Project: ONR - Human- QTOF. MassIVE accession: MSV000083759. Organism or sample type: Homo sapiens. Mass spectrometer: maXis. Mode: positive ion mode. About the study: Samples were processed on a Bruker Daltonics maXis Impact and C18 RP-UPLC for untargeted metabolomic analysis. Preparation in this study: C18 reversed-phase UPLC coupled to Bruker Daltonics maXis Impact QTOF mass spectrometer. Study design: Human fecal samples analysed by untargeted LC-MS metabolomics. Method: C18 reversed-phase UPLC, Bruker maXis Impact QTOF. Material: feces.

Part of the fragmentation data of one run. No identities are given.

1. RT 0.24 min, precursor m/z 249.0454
[82.998, 15]
[101.008, 39]
[103.010, 13]
[104.107, 20]
[113.009, 25]
[119.019, 28]
[129.004, 100]
[131.000, 11]
[131.018, 41]
[133.017, 10]
[141.004, 13]
[143.018, 51]
[145.016, 9]
[147.013, 60]
[153.003, 15]
[155.020, 41]
[157.017, 11]
[161.028, 20]
[167.019, 11]
[171.013, 13]
[173.028, 28]
[185.032, 17]

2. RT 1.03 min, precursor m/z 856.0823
[233.078, 4]
[235.058, 100]
[236.059, 16]
[239.088, 3]
[644.008, 46]
[645.017, 4]

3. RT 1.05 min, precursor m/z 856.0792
[233.076, 3]
[235.057, 100]
[236.061, 16]
[239.088, 3]
[644.011, 20]
[645.020, 8]

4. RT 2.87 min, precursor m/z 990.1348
[226.954, 3]
[369.115, 100]
[370.120, 16]
[387.127, 2]
[644.007, 20]
[645.007, 4]

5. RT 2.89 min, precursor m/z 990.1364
[226.949, 3]
[369.115, 100]
[370.117, 21]
[371.123, 3]
[387.126, 4]
[644.009, 14]
[645.012, 6]

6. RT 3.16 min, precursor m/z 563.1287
[158.995, 22]
[170.997, 11]
[182.993, 12]
[185.012, 18]
[201.007, 34]
[203.024, 11]
[219.016, 37]
[237.028, 15]
[287.043, 11]
[295.047, 17]
[313.060, 32]
[333.048, 15]
[351.060, 22]
[385.081, 31]
[403.089, 45]
[404.097, 12]
[427.092, 29]
[445.101, 22]
[501.156, 18]
[517.121, 100]
[518.126, 28]
[535.132, 30]

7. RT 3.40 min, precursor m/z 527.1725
[140.069, 5]
[189.050, 4]
[220.069, 12]
[221.077, 11]
[267.086, 6]
[329.084, 16]
[383.134, 10]
[465.176, 18]
[467.150, 18]
[468.154, 6]
[527.177, 100]

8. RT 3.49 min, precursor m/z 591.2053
[591.206, 100]

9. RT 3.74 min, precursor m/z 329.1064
[98.976, 100]
[110.974, 14]
[116.985, 25]
[123.043, 12]
[131.086, 13]
[144.057, 10]
[153.056, 10]
[158.996, 32]
[159.079, 36]
[167.070, 66]
[173.059, 14]
[175.073, 10]
[177.009, 12]
[181.051, 59]
[181.082, 13]
[187.075, 31]
[189.091, 14]
[204.074, 12]
[219.100, 15]
[241.083, 10]
[249.112, 39]
[293.117, 9]

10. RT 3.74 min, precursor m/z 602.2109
[151.037, 3]
[167.071, 4]
[181.050, 4]
[189.092, 4]
[190.060, 3]
[249.112, 100]
[250.114, 13]
[251.128, 5]
[267.121, 3]
[397.124, 10]
[415.136, 5]
[423.064, 6]
[443.169, 8]
[444.173, 4]
[445.182, 19]
[460.133, 3]
[495.156, 7]
[496.166, 4]
[521.183, 4]
[521.683, 3]
[575.163, 3]
[590.199, 13]

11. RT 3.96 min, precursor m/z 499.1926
[140.049, 6]
[155.069, 7]
[181.049, 100]
[182.053, 14]
[325.096, 8]
[343.106, 5]
[496.191, 7]
[497.247, 5]
[499.196, 43]

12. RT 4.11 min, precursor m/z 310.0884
[127.004, 17]
[151.034, 20]
[153.020, 19]
[167.070, 49]
[181.045, 17]
[189.041, 27]
[190.065, 17]
[209.047, 43]
[227.025, 25]
[227.060, 86]
[228.061, 18]
[229.075, 17]
[245.066, 100]
[263.081, 46]
[291.157, 16]

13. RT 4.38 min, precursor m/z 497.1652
[151.038, 100]
[152.044, 11]
[153.054, 9]
[169.050, 10]
[181.052, 5]
[185.081, 27]
[295.075, 5]
[495.299, 5]

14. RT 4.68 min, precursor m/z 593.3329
[281.147, 3]
[343.165, 51]
[344.173, 100]
[345.177, 20]
[349.199, 3]
[352.248, 3]
[396.118, 4]
[468.248, 27]
[469.259, 24]
[470.262, 5]
[591.166, 4]
[591.310, 5]
[593.328, 57]

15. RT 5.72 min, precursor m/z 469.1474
[233.080, 5]
[277.070, 4]
[469.147, 100]

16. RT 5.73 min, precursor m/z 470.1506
[179.104, 15]
[277.069, 22]
[347.107, 12]
[381.095, 15]
[470.150, 100]

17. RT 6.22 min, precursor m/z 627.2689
[213.110, 7]
[227.053, 5]
[227.127, 14]
[228.136, 4]
[301.096, 4]
[439.165, 15]
[440.164, 6]
[453.180, 9]
[471.200, 4]
[539.996, 4]
[541.021, 5]
[542.010, 7]
[560.027, 6]
[623.027, 5]
[624.035, 100]
[625.039, 10]
[625.304, 6]
[625.354, 11]
[627.271, 17]

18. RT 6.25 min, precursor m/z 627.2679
[197.085, 5]
[439.237, 5]
[541.022, 9]
[542.011, 16]
[623.035, 9]
[624.032, 100]
[624.308, 39]
[625.037, 14]
[625.316, 14]

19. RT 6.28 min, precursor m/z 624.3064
[331.955, 1]
[393.970, 2]
[413.975, 2]
[415.974, 1]
[455.987, 2]
[475.994, 2]
[477.989, 4]
[540.006, 11]
[541.011, 1]
[558.017, 4]
[622.029, 100]

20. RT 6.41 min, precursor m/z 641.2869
[171.107, 5]
[227.060, 13]
[227.127, 55]
[228.132, 6]
[245.069, 14]
[263.079, 19]
[264.081, 5]
[301.100, 15]
[397.155, 9]
[415.171, 13]
[437.193, 42]
[438.200, 10]
[453.179, 100]
[454.185, 12]
[471.195, 18]
[472.191, 11]
[639.372, 6]
[641.284, 75]

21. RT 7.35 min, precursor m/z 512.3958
[102.092, 8]
[104.106, 4]
[123.116, 16]
[139.074, 4]
[184.072, 36]
[255.231, 29]
[256.237, 13]
[258.114, 4]
[312.289, 100]
[313.291, 26]
[338.305, 7]
[512.393, 22]

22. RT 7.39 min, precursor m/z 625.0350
[331.956, 1]
[393.972, 2]
[413.977, 1]
[415.972, 2]
[455.987, 2]
[475.995, 2]
[477.990, 4]
[540.007, 11]
[541.009, 1]
[558.016, 3]
[622.029, 100]
[623.032, 16]
[625.033, 3]

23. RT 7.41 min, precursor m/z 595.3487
[121.065, 4]
[124.081, 3]
[133.085, 5]
[177.110, 3]
[365.127, 3]
[407.197, 3]
[451.225, 5]
[517.359, 3]
[551.657, 3]
[593.350, 9]
[593.679, 7]
[595.344, 100]

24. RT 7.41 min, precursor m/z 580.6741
[89.061, 3]
[133.087, 8]
[144.077, 2]
[177.109, 2]
[291.237, 2]
[375.204, 3]
[407.203, 2]
[451.229, 3]
[537.307, 4]
[577.386, 2]
[578.658, 6]
[578.997, 8]
[580.673, 100]

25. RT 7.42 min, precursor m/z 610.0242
[133.084, 4]
[365.135, 3]
[419.275, 3]
[566.335, 5]
[608.005, 4]
[608.343, 4]
[610.020, 100]

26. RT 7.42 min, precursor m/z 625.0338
[331.954, 1]
[351.959, 1]
[393.971, 2]
[413.976, 1]
[415.971, 1]
[455.988, 2]
[475.993, 2]
[477.988, 4]
[540.006, 12]
[541.006, 1]
[558.016, 4]
[622.029, 100]
[623.032, 16]
[625.032, 2]

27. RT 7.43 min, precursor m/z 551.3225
[71.087, 3]
[167.141, 2]
[177.118, 3]
[193.125, 3]
[247.205, 2]
[284.137, 2]
[287.144, 3]
[548.374, 2]
[549.315, 11]
[549.651, 2]
[551.321, 100]

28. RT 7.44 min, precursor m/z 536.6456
[102.068, 4]
[121.066, 4]
[133.085, 5]
[177.113, 4]
[220.933, 4]
[247.210, 4]
[343.224, 4]
[451.237, 5]
[493.264, 4]
[495.261, 4]
[534.641, 17]
[534.971, 13]
[536.646, 100]

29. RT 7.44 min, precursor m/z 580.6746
[407.201, 5]
[536.647, 7]
[558.008, 4]
[577.330, 5]
[578.668, 6]
[579.001, 4]
[580.673, 100]

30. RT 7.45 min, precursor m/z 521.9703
[89.058, 7]
[124.083, 5]
[133.086, 8]
[166.090, 5]
[170.090, 4]
[177.111, 6]
[407.204, 5]
[451.228, 5]
[519.323, 7]
[519.969, 12]
[520.300, 21]
[521.972, 100]

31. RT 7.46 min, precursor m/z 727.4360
[80.054, 1]
[89.060, 3]
[133.085, 3]
[166.090, 1]
[171.104, 1]
[177.109, 1]
[227.128, 1]
[235.130, 1]
[247.204, 1]
[291.230, 2]
[415.233, 1]
[661.399, 1]
[725.425, 1]
[727.435, 100]

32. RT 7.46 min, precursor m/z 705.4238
[86.107, 1]
[102.067, 1]
[133.085, 2]
[144.077, 1]
[147.081, 1]
[155.102, 1]
[177.113, 1]
[291.233, 1]
[407.212, 1]
[537.289, 1]
[551.310, 1]
[639.357, 1]
[644.010, 2]
[702.409, 1]
[702.912, 2]
[703.402, 1]
[705.422, 100]

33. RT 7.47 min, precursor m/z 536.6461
[133.085, 10]
[144.075, 15]
[164.920, 11]
[441.236, 10]
[533.321, 10]
[534.633, 17]
[536.650, 100]

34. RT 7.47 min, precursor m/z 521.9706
[144.076, 7]
[343.225, 7]
[451.229, 7]
[519.321, 9]
[520.322, 6]
[521.970, 100]

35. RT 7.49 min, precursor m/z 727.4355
[102.065, 2]
[121.067, 1]
[133.087, 2]
[166.090, 2]
[227.126, 2]
[227.198, 2]
[291.234, 1]
[661.398, 2]
[725.444, 4]
[727.436, 100]

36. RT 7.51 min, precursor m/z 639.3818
[89.062, 1]
[133.084, 2]
[144.077, 1]
[183.100, 1]
[189.124, 1]
[200.100, 1]
[227.200, 4]
[247.203, 1]
[407.201, 1]
[495.255, 1]
[581.343, 1]
[636.369, 2]
[636.880, 1]
[637.354, 2]
[639.381, 100]

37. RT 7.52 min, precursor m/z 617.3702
[125.992, 2]
[247.932, 2]
[269.937, 2]
[289.945, 3]
[311.948, 2]
[331.954, 6]
[333.949, 2]
[351.961, 3]
[353.954, 2]
[393.971, 7]
[413.976, 7]
[415.971, 8]
[439.321, 2]
[455.986, 6]
[457.984, 3]
[475.994, 8]
[477.990, 17]
[540.007, 48]
[540.999, 2]
[558.018, 15]
[602.016, 2]
[617.370, 100]

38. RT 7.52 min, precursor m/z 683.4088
[121.063, 2]
[227.202, 3]
[247.202, 2]
[291.231, 2]
[341.301, 2]
[617.367, 2]
[680.393, 2]
[681.402, 5]
[681.459, 2]
[683.407, 100]

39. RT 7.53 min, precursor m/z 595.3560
[121.063, 2]
[147.080, 1]
[227.199, 3]
[228.203, 1]
[243.119, 1]
[247.204, 2]
[593.394, 1]
[595.355, 100]

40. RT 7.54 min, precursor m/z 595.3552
[177.111, 2]
[227.197, 2]
[319.222, 2]
[529.310, 1]
[592.344, 2]
[592.851, 1]
[593.364, 2]
[595.354, 100]

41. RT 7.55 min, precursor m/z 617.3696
[133.085, 4]
[269.934, 3]
[287.946, 4]
[289.944, 4]
[291.938, 5]
[329.957, 6]
[331.955, 14]
[351.960, 7]
[352.937, 4]
[373.966, 4]
[393.972, 20]
[395.964, 4]
[413.975, 17]
[415.971, 14]
[416.955, 3]
[435.978, 3]
[455.987, 16]
[475.990, 17]
[477.991, 34]
[540.006, 89]
[558.017, 34]
[617.370, 100]

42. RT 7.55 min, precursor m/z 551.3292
[80.950, 2]
[89.061, 3]
[133.089, 2]
[227.202, 4]
[291.191, 4]
[291.234, 2]
[342.308, 2]
[365.226, 3]
[409.222, 4]
[410.226, 2]
[443.255, 2]
[461.269, 4]
[462.281, 2]
[548.393, 2]
[549.285, 3]
[549.338, 3]
[551.329, 100]

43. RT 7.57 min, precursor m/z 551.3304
[107.087, 3]
[227.129, 3]
[227.200, 4]
[273.126, 3]
[393.222, 3]
[409.219, 3]
[461.260, 4]
[488.261, 3]
[549.335, 8]
[549.823, 3]
[551.330, 100]

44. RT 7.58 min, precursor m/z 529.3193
[107.085, 5]
[125.098, 8]
[155.010, 9]
[171.103, 6]
[341.304, 44]
[342.309, 12]
[343.245, 4]
[354.294, 4]
[371.245, 5]
[529.316, 100]

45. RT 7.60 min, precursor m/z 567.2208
[154.083, 3]
[233.076, 5]
[253.109, 3]
[282.280, 3]
[347.108, 28]
[348.113, 5]
[445.183, 11]
[446.189, 6]
[565.353, 4]
[567.221, 100]

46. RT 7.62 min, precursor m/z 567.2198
[233.076, 7]
[347.111, 24]
[348.112, 5]
[445.183, 16]
[563.861, 5]
[567.218, 100]

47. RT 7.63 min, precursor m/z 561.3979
[125.096, 6]
[189.110, 5]
[227.128, 12]
[371.240, 5]
[372.247, 5]
[397.225, 8]
[415.227, 5]
[529.821, 4]
[541.318, 4]
[559.330, 8]
[561.398, 100]

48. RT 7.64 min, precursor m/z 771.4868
[769.450, 6]
[771.486, 100]

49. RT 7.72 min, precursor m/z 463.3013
[339.220, 4]
[345.239, 18]
[346.243, 5]
[357.228, 5]
[377.199, 4]
[397.169, 7]
[415.187, 4]
[433.196, 5]
[461.290, 5]
[463.303, 100]

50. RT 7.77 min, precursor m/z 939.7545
[321.206, 1]
[323.254, 3]
[339.219, 18]
[340.231, 2]
[341.207, 1]
[345.237, 14]
[357.231, 26]
[358.236, 6]
[359.235, 1]
[375.242, 19]
[376.241, 4]
[377.245, 1]
[639.346, 2]
[639.487, 100]
[640.349, 1]
[640.492, 37]
[641.496, 7]
[642.502, 2]
[643.482, 2]
[644.001, 2]
[644.470, 1]
[937.585, 1]

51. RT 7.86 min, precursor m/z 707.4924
[109.103, 2]
[133.086, 2]
[705.409, 4]
[707.493, 100]

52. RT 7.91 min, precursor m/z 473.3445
[471.288, 2]
[473.344, 100]

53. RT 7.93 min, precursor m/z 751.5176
[227.127, 2]
[343.216, 2]
[748.475, 1]
[749.456, 2]
[751.518, 100]

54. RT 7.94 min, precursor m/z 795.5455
[300.709, 2]
[343.223, 2]
[793.399, 2]
[793.468, 3]
[795.544, 100]

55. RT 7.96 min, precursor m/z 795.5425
[795.442, 5]
[795.544, 100]

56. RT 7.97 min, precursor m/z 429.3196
[80.952, 5]
[181.076, 5]
[311.293, 14]
[343.227, 6]
[427.208, 5]
[429.320, 100]

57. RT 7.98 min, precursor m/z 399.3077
[283.267, 4]
[311.294, 19]
[312.294, 4]
[343.223, 10]
[399.307, 100]

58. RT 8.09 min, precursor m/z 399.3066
[311.297, 11]
[312.297, 4]
[399.307, 100]

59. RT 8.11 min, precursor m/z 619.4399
[269.936, 4]
[289.944, 4]
[290.922, 2]
[291.939, 4]
[331.953, 9]
[351.961, 6]
[352.942, 3]
[353.957, 4]
[391.972, 2]
[393.971, 16]
[395.966, 3]
[413.976, 10]
[415.973, 7]
[455.987, 13]
[457.983, 3]
[475.995, 11]
[477.989, 22]
[540.006, 67]
[541.007, 5]
[558.016, 21]
[559.017, 3]
[619.439, 100]

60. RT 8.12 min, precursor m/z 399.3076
[311.295, 14]
[399.306, 100]

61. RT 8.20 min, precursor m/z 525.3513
[89.061, 14]
[133.085, 6]
[177.111, 7]
[283.264, 13]
[522.596, 13]
[523.596, 13]
[525.350, 100]

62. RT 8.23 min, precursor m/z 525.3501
[522.596, 12]
[523.604, 6]
[525.348, 100]

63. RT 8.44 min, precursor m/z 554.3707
[128.953, 3]
[135.078, 4]
[550.626, 4]
[551.366, 6]
[551.634, 53]
[551.854, 3]
[552.635, 10]
[554.373, 100]
